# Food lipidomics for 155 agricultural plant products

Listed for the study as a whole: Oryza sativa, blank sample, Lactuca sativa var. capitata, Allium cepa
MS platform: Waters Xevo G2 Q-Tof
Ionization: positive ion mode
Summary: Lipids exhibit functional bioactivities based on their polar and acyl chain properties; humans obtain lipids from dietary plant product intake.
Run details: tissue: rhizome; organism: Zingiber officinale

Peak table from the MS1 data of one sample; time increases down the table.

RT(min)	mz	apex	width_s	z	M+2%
5.00	1103.803	7.1e2	14	-	-
5.00	392.287	5.8e2	17	-	-
5.00	623.544	4.4e2	9	-	-
5.00	792.548	3.6e2	12	-	-
5.03	1308.916	1.8e3	19	1	-
5.03	1084.769	1.5e3	16	-	-
5.03	1081.767	1.1e3	11	-	-
5.03	1072.784	9.0e2	8	-	-
5.03	1009.747	7.0e2	12	-	-
5.03	1290.916	6.7e2	19	-	-
5.03	1073.763	4.3e2	33	-	-
5.07	639.573	1.5e3	10	-	-
5.07	1307.925	1.4e3	11	-	-
5.07	718.527	9.5e2	20	-	-
5.07	885.664	4.5e2	33	-	-
5.07	1088.758	3.9e2	19	-	-
5.07	1066.716	3.6e2	17	-	-
5.07	111.092	3.5e2	33	-	-
5.10	1252.872	1.4e3	14	-	-
5.10	1042.719	1.0e3	16	1	-
5.10	666.570	8.9e2	8	-	-
5.10	1086.809	8.6e2	12	-	-
5.10	1253.891	8.3e2	14	1	-
5.10	718.536	7.8e2	57	-	-
5.10	988.731	6.5e2	10	-	-
5.10	902.677	5.9e2	8	-	-
5.10	601.437	4.0e2	12	-	-
5.14	577.519	1.9e3	10	-	-
5.14	692.540	4.2e2	18	-	-
5.17	601.517	1.7e3	8	-	-
5.17	870.626	1.4e3	10	-	-
5.17	792.622	8.6e2	12	-	-
5.17	900.669	3.8e2	14	-	-
5.20	673.488	1.7e3	17	-	-
5.20	1024.690	1.2e3	14	-	-
5.20	780.560	8.3e2	23	1	-
5.20	599.496	7.7e2	25	-	-
5.20	1030.761	6.9e2	8	-	-
5.20	1055.808	3.3e2	14	-	-
5.24	326.249	1.4e3	15	-	-
